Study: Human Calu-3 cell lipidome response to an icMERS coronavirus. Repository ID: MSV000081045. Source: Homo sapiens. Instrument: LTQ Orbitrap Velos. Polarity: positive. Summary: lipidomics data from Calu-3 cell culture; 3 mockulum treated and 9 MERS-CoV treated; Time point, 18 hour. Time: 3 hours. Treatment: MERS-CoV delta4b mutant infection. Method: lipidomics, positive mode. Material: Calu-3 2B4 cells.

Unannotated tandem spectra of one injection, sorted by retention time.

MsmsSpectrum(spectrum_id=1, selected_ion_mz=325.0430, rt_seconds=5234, x=[123.093, 137.112, 181.117, 193.108, 236.992, 243.055, 251.127, 263.178, 265.105, 265.971, 267.053, 268.113, 279.241, 283.245, 289.191, 306.368, 307.209, 308.308], rel_int=[59, 56, 81, 89, 66, 118, 85, 52, 999, 312, 228, 56, 65, 108, 90, 166, 740, 56])

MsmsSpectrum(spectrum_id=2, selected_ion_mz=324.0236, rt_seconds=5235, x=[222.977, 239.000, 264.003, 264.987], rel_int=[173, 57, 427, 999])

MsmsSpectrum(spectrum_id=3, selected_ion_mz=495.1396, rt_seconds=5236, x=[259.065, 327.078, 383.141, 439.203], rel_int=[999, 107, 387, 564])

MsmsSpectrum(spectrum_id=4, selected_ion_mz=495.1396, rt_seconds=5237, x=[259.057, 383.227, 407.474, 410.232, 413.276, 434.739, 435.353, 437.431, 439.247, 476.522, 477.428, 478.397], rel_int=[999, 51, 35, 30, 62, 39, 85, 44, 733, 64, 157, 34])

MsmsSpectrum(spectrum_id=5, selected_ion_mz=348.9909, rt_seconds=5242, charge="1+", x=[123.072, 178.966, 187.022, 195.138, 233.100, 235.211, 263.189, 267.009, 273.125, 289.243, 291.146, 303.213, 307.223, 308.023, 313.209, 331.353, 332.276, 340.338], rel_int=[76, 77, 112, 78, 80, 84, 75, 242, 134, 323, 310, 135, 129, 109, 80, 999, 163, 91])

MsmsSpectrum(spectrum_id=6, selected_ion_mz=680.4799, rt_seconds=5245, x=[515.049, 550.561, 565.374, 595.429, 598.297, 606.582, 618.717, 620.536, 621.303, 622.530, 623.392, 624.527, 635.332, 636.786, 644.962, 645.706, 662.634, 663.557], rel_int=[83, 85, 117, 216, 144, 110, 102, 264, 242, 152, 181, 214, 93, 100, 117, 101, 999, 315])

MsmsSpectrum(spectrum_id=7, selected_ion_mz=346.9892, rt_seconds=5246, x=[137.166, 161.037, 187.046, 259.133, 261.954, 262.960, 265.092, 285.216, 287.144, 289.204, 301.329, 303.151, 305.086, 311.349, 312.209, 328.293, 329.182, 330.387], rel_int=[106, 115, 326, 184, 120, 97, 285, 104, 429, 270, 173, 133, 119, 85, 115, 105, 999, 291])

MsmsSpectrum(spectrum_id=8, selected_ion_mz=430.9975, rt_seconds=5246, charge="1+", x=[98.984, 104.992, 208.953, 210.950, 255.120, 311.294, 312.299, 316.926, 343.014, 344.677, 361.024], rel_int=[999, 462, 272, 119, 32, 646, 136, 45, 77, 31, 31])

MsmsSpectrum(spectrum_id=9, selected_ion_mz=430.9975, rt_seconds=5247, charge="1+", x=[104.964, 208.951, 237.152, 312.333, 318.910, 320.877, 343.138, 346.027, 347.129, 349.029, 370.305, 371.216, 373.218, 387.349, 395.263, 412.339, 413.321, 414.351], rel_int=[164, 92, 197, 195, 404, 999, 236, 111, 67, 440, 81, 302, 255, 149, 151, 183, 586, 101])

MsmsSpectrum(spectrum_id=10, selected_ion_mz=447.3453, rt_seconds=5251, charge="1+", x=[85.046, 99.037, 141.050, 148.977, 289.112, 307.182, 387.190, 429.405, 431.197], rel_int=[266, 209, 907, 81, 999, 399, 35, 65, 49])

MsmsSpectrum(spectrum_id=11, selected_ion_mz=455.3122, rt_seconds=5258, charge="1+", x=[267.223, 307.212, 315.226, 323.209, 325.152, 329.295, 359.086, 367.252, 370.043, 371.173, 373.066, 381.189, 395.230, 396.281, 397.306, 419.375, 437.296, 438.436], rel_int=[166, 131, 220, 131, 198, 251, 140, 210, 170, 276, 392, 183, 508, 130, 184, 140, 999, 209])

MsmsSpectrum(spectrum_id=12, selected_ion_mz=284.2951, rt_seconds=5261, x=[166.101, 199.091, 224.158, 228.165, 247.274, 249.235, 266.269, 267.222], rel_int=[32, 47, 52, 45, 37, 525, 226, 999])

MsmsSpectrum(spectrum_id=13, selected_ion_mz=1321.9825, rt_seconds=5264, x=[555.602, 737.611, 745.265, 881.841, 1022.028, 1139.714, 1158.218, 1190.330, 1194.061, 1239.945, 1262.317, 1275.393, 1279.546, 1286.211, 1290.046, 1303.208, 1304.366, 1305.228], rel_int=[173, 309, 262, 196, 252, 159, 280, 297, 198, 209, 361, 367, 209, 187, 219, 196, 999, 317])

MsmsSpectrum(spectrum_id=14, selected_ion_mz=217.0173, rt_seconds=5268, x=[59.058, 115.114, 128.984, 134.966, 147.109, 155.047, 157.073, 158.046, 159.159, 173.145, 199.133, 200.067], rel_int=[48, 60, 64, 32, 36, 300, 999, 153, 61, 560, 484, 55])

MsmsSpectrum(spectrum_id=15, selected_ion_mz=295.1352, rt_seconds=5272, x=[123.081, 123.116, 137.096, 138.000, 149.131, 162.002, 178.973, 179.027, 180.918, 207.099, 213.009, 221.117, 235.129, 236.223, 237.059, 237.111, 277.138, 277.210], rel_int=[387, 350, 366, 872, 293, 332, 657, 999, 338, 466, 391, 496, 433, 257, 490, 752, 693, 727])

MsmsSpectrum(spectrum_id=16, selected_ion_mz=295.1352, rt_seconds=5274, x=[125.016, 137.060, 178.986, 181.052, 207.191, 209.097, 213.152, 221.102, 235.154, 237.029, 239.138, 249.253, 251.267, 253.159, 259.186, 267.204, 277.085, 278.115], rel_int=[46, 67, 89, 47, 86, 48, 57, 52, 263, 367, 56, 55, 49, 101, 65, 54, 999, 158])

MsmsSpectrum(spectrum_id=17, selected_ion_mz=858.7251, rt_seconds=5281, x=[183.952, 574.726, 601.796, 673.716, 768.731, 771.640, 772.686, 773.580, 774.300, 776.490, 797.661, 798.672, 799.705, 800.850, 813.587, 814.741, 840.743, 841.619], rel_int=[999, 82, 112, 114, 90, 187, 97, 200, 74, 90, 108, 243, 169, 129, 74, 82, 452, 168])

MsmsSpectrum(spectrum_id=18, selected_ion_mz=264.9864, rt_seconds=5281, x=[97.101, 135.117, 221.993, 222.977, 223.978, 247.242, 264.987], rel_int=[36, 31, 62, 999, 186, 116, 795])

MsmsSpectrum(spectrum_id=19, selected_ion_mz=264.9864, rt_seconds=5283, x=[81.064, 95.058, 109.025, 111.000, 123.031, 135.118, 137.046, 149.138, 151.120, 163.166, 165.155, 177.166, 191.204, 205.095, 223.184, 246.198, 247.225, 247.862], rel_int=[56, 77, 49, 61, 90, 105, 64, 62, 77, 59, 47, 50, 54, 63, 36, 117, 999, 52])

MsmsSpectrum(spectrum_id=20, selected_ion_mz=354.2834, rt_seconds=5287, x=[103.013, 175.119, 267.168, 269.062, 272.122, 295.315, 309.928, 336.283, 337.252], rel_int=[999, 509, 30, 58, 39, 38, 33, 278, 426])

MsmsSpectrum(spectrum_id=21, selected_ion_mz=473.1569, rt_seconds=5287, x=[91.877, 94.102, 103.075, 104.993, 116.968, 141.147, 195.036, 208.960, 230.850, 237.083, 246.075, 296.942, 305.094, 319.110, 361.156, 411.397, 417.219, 429.866], rel_int=[38, 51, 78, 73, 153, 43, 999, 50, 44, 268, 41, 174, 123, 48, 471, 41, 632, 47])

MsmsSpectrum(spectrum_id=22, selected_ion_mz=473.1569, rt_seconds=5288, x=[195.091, 237.066, 283.231, 289.038, 291.075, 388.099, 389.199, 391.074, 399.139, 411.363, 413.326, 414.394, 415.220, 417.254, 429.347, 431.328, 454.480, 455.533], rel_int=[53, 999, 32, 36, 32, 34, 42, 79, 62, 38, 124, 38, 115, 673, 52, 35, 99, 322])

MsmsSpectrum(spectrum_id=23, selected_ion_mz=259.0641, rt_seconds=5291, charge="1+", x=[123.135, 149.025, 156.878, 175.056, 177.112, 185.140, 193.200, 199.037, 201.127, 213.169, 215.137, 216.249, 217.011, 217.903, 223.031, 240.160, 241.101, 242.147], rel_int=[71, 79, 431, 97, 57, 144, 62, 107, 64, 80, 71, 128, 999, 85, 57, 136, 548, 211])

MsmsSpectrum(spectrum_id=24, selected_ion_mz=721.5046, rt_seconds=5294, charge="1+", x=[183.957, 455.114, 580.653, 597.691, 635.947, 637.090, 638.825, 639.586, 661.513, 662.616, 663.647, 678.576, 685.802, 686.666, 691.430, 702.800, 703.606, 704.434], rel_int=[165, 141, 109, 204, 168, 139, 195, 362, 645, 140, 309, 106, 195, 106, 152, 171, 999, 248])

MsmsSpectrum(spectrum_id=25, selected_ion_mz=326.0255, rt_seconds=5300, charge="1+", x=[183.227, 237.112, 238.165, 241.063, 244.155, 253.161, 265.149, 266.024, 267.050, 268.012, 280.291, 283.186, 284.146, 290.318, 307.331, 308.270, 309.346], rel_int=[40, 44, 31, 42, 31, 31, 163, 999, 313, 36, 56, 58, 46, 41, 258, 405, 93])

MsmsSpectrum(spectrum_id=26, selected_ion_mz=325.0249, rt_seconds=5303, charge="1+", x=[123.111, 137.098, 179.148, 181.081, 193.184, 237.156, 243.021, 251.125, 264.283, 265.026, 266.040, 267.187, 279.161, 283.252, 289.266, 306.288, 307.259, 308.275], rel_int=[55, 55, 50, 51, 95, 89, 89, 84, 87, 999, 302, 246, 46, 97, 125, 181, 943, 73])

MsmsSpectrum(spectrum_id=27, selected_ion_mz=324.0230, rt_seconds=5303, x=[222.976, 239.000, 264.003, 264.987], rel_int=[178, 56, 426, 999])

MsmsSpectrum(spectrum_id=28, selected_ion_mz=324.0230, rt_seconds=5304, x=[179.051, 180.115, 206.185, 225.153, 235.244, 238.960, 252.142, 261.282, 264.092, 265.009, 266.178, 267.067, 268.169, 279.325, 281.947, 305.244, 306.200, 307.184], rel_int=[132, 136, 97, 83, 139, 322, 74, 86, 766, 647, 177, 71, 91, 82, 193, 476, 999, 158])

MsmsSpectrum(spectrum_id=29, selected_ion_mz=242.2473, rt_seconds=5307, x=[161.055, 165.118, 169.138, 181.213, 182.000, 182.945, 183.889, 186.091, 196.088, 197.107, 199.999, 200.892, 206.182, 207.124, 208.120, 224.150, 225.143], rel_int=[43, 40, 33, 50, 999, 700, 158, 30, 45, 39, 88, 44, 64, 42, 35, 329, 191])

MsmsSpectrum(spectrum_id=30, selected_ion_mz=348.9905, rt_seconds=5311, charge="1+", x=[153.197, 186.985, 208.093, 209.108, 233.066, 253.218, 261.127, 267.008, 289.131, 291.146, 303.293, 305.150, 307.169, 321.251, 330.302, 331.329, 332.326, 340.281], rel_int=[62, 113, 72, 93, 97, 76, 180, 334, 404, 199, 85, 70, 155, 68, 113, 999, 178, 87])

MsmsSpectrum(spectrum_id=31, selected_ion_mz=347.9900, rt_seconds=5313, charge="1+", x=[137.028, 260.186, 263.250, 265.227, 271.268, 274.045, 277.298, 288.091, 290.109, 302.301, 304.247, 306.238, 307.120, 312.334, 313.199, 329.357, 330.315, 331.204], rel_int=[105, 106, 112, 190, 110, 111, 210, 183, 99, 257, 157, 207, 135, 91, 98, 255, 999, 286])

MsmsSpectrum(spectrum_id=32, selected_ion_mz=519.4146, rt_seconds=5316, x=[255.120, 361.226, 417.504, 434.013, 437.157, 438.234, 445.333, 447.426, 457.536, 459.250, 460.179, 461.179, 462.496, 473.744, 476.564, 483.539, 501.487, 502.598], rel_int=[115, 105, 99, 230, 387, 104, 145, 135, 126, 624, 109, 243, 108, 108, 115, 106, 999, 380])

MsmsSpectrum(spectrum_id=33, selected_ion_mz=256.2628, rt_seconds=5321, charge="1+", x=[88.120, 102.037, 125.090, 137.011, 172.129, 174.040, 181.085, 182.103, 195.142, 196.117, 197.072, 198.220, 210.142, 214.023, 221.123, 224.140, 238.146, 239.163], rel_int=[72, 85, 58, 56, 55, 56, 55, 58, 57, 256, 117, 77, 110, 345, 196, 52, 894, 999])

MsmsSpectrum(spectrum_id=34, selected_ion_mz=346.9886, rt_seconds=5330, x=[186.971, 223.263, 258.927, 265.031, 271.056, 275.191, 277.177, 285.258, 287.205, 289.194, 290.859, 301.208, 305.138, 311.345, 319.313, 328.340, 329.214, 330.154], rel_int=[144, 132, 96, 107, 78, 93, 76, 111, 258, 193, 92, 128, 138, 111, 103, 95, 999, 218])

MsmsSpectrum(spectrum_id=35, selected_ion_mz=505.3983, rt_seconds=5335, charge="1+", x=[376.348, 417.407, 420.107, 423.113, 431.318, 443.422, 444.440, 445.312, 446.352, 447.321, 461.503, 462.503, 463.239, 469.481, 486.735, 487.469, 488.413, 497.243], rel_int=[56, 74, 119, 193, 76, 79, 62, 350, 138, 156, 160, 63, 70, 143, 85, 999, 379, 359])

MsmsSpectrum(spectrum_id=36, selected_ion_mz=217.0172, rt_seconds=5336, x=[85.034, 111.053, 115.076, 121.112, 135.021, 139.023, 155.106, 157.043, 157.954, 161.067, 173.131, 175.119, 175.892, 182.077, 189.138, 199.058, 200.138], rel_int=[49, 61, 112, 48, 73, 37, 378, 999, 61, 41, 475, 169, 61, 36, 89, 623, 31])

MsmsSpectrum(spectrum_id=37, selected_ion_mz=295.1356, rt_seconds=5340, x=[123.052, 137.087, 139.052, 177.136, 179.019, 193.114, 207.131, 221.188, 222.167, 233.214, 235.126, 236.132, 237.029, 251.106, 253.193, 267.107, 277.125, 278.211], rel_int=[82, 48, 45, 57, 83, 48, 117, 79, 46, 44, 235, 62, 294, 49, 61, 84, 999, 120])

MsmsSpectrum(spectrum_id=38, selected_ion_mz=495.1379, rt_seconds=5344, x=[259.065, 383.141, 439.203], rel_int=[999, 89, 346])

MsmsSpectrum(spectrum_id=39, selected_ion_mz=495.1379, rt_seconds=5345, x=[259.064, 407.391, 413.225, 435.335, 437.223, 439.253, 476.441, 477.409], rel_int=[999, 30, 102, 116, 64, 611, 50, 182])

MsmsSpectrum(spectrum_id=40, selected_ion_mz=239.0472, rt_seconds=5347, x=[116.968, 117.971, 134.979, 138.000, 138.984, 139.112, 156.011, 162.000, 179.027, 180.010, 180.995, 182.154, 195.036, 196.039, 196.170, 197.041, 221.202, 222.185], rel_int=[999, 410, 51, 514, 66, 35, 48, 191, 217, 32, 241, 139, 299, 721, 44, 399, 35, 48])

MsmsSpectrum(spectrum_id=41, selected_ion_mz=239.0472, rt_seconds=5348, x=[89.093, 124.148, 133.074, 138.080, 177.135, 178.969, 180.107, 181.093, 182.106, 193.191, 195.017, 196.003, 197.006, 203.127, 221.173, 222.129], rel_int=[32, 46, 106, 37, 51, 999, 33, 66, 94, 105, 420, 843, 615, 57, 530, 118])

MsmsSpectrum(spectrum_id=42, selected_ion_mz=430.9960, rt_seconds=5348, x=[98.984, 104.992, 208.953, 210.950, 249.135, 311.294, 312.297, 320.919, 342.020, 343.014, 360.025, 361.024], rel_int=[999, 705, 452, 210, 35, 635, 120, 59, 44, 94, 38, 76])

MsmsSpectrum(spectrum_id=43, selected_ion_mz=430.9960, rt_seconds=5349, x=[104.970, 208.952, 237.093, 311.295, 312.310, 318.896, 320.904, 343.072, 346.167, 348.962, 369.333, 370.424, 371.231, 373.228, 387.393, 412.323, 413.291, 414.344], rel_int=[200, 123, 237, 830, 193, 370, 999, 215, 146, 637, 104, 98, 235, 250, 93, 179, 607, 134])

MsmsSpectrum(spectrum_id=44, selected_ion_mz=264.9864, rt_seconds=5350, x=[97.101, 221.993, 222.977, 223.978, 247.242, 264.987], rel_int=[35, 69, 999, 206, 116, 819])

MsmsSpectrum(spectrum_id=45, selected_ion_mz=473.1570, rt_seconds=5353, x=[103.075, 104.992, 116.968, 195.036, 211.093, 237.083, 253.142, 296.942, 320.969, 361.157, 399.192, 417.219, 447.515], rel_int=[106, 83, 62, 949, 54, 575, 61, 75, 52, 343, 47, 999, 50])

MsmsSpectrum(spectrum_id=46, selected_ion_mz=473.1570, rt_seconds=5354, x=[194.983, 236.990, 325.148, 361.215, 385.260, 388.130, 389.071, 390.973, 399.300, 411.304, 412.996, 415.115, 417.205, 429.352, 436.452, 454.446, 455.407, 456.210], rel_int=[68, 999, 39, 31, 43, 32, 38, 101, 53, 38, 200, 85, 613, 41, 39, 69, 289, 58])

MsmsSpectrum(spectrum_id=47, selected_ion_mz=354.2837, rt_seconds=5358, x=[102.980, 175.043, 269.200, 272.074, 294.223, 336.329, 337.282], rel_int=[999, 494, 38, 37, 71, 291, 280])

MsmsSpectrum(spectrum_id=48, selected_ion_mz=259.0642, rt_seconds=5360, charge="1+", x=[133.080, 156.901, 171.123, 177.026, 185.119, 185.783, 187.165, 189.171, 193.193, 199.210, 201.050, 213.037, 216.249, 216.998, 231.257, 240.244, 241.104, 242.138], rel_int=[35, 345, 54, 48, 88, 46, 45, 41, 38, 190, 85, 41, 54, 999, 79, 64, 649, 221])

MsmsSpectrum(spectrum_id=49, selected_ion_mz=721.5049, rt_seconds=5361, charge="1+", x=[125.112, 170.177, 183.003, 184.073, 184.837, 185.077, 237.996, 246.260, 260.004, 287.353, 346.097, 398.962, 400.996, 518.951, 608.379, 630.710], rel_int=[48, 44, 44, 999, 47, 133, 53, 49, 46, 46, 45, 48, 160, 49, 51, 47])

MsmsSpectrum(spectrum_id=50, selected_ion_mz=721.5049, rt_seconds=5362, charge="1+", x=[184.072, 485.424, 576.742, 581.938, 636.420, 637.252, 639.131, 640.008, 647.607, 648.821, 661.417, 662.613, 663.514, 664.242, 685.669, 702.781, 703.737, 704.677], rel_int=[269, 96, 112, 122, 113, 237, 173, 187, 134, 98, 499, 191, 277, 103, 113, 316, 999, 358])

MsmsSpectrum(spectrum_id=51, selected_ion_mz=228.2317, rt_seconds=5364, x=[114.123, 114.958, 128.077, 130.093, 167.061, 168.015, 169.003, 170.126, 171.049, 175.205, 182.114, 185.168, 186.107, 187.061, 192.206, 193.174, 210.189, 211.118], rel_int=[142, 46, 571, 48, 83, 380, 119, 345, 72, 54, 108, 48, 177, 165, 168, 100, 999, 493])

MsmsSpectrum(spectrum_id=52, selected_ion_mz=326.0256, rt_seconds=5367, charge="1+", x=[98.984, 163.034, 174.992, 223.995, 224.979, 233.036, 249.974, 266.006, 266.987, 267.011, 267.993], rel_int=[121, 37, 32, 270, 567, 52, 135, 126, 999, 205, 63])

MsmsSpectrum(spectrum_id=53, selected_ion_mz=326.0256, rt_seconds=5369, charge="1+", x=[123.026, 133.164, 137.068, 175.086, 177.188, 195.124, 197.143, 213.154, 245.106, 250.992, 253.132, 267.013, 268.088, 283.203, 285.317, 308.283, 309.301, 310.305], rel_int=[35, 66, 89, 50, 55, 43, 71, 30, 127, 263, 87, 999, 39, 44, 52, 54, 239, 88])

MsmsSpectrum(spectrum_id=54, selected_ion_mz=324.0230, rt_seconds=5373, x=[179.023, 180.106, 235.146, 238.981, 250.092, 261.214, 263.180, 264.054, 264.984, 266.196, 267.096, 277.204, 278.206, 287.204, 296.247, 305.213, 306.187, 307.109], rel_int=[65, 68, 72, 150, 73, 85, 232, 526, 483, 86, 164, 88, 134, 68, 70, 599, 999, 257])

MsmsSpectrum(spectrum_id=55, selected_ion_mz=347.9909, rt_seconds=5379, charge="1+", x=[109.017, 121.058, 123.127, 186.951, 229.106, 247.251, 261.267, 267.067, 269.020, 289.071, 291.227, 303.356, 305.262, 307.180, 313.171, 321.336, 331.206, 332.411], rel_int=[64, 83, 112, 84, 59, 151, 116, 418, 60, 539, 344, 77, 122, 129, 146, 108, 999, 85])

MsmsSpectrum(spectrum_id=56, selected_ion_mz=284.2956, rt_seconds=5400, x=[166.109, 224.257, 225.103, 227.174, 228.284, 242.191, 249.267, 250.102, 266.240, 267.270], rel_int=[47, 72, 42, 32, 47, 40, 520, 30, 352, 999])

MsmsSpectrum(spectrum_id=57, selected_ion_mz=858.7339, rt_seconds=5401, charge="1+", x=[184.118, 575.482, 601.750, 602.621, 675.825, 770.868, 773.886, 774.795, 776.652, 796.715, 798.168, 798.902, 799.774, 800.721, 801.455, 814.677, 840.951, 841.821], rel_int=[999, 75, 77, 59, 63, 67, 197, 58, 70, 79, 68, 256, 138, 74, 119, 81, 325, 92])
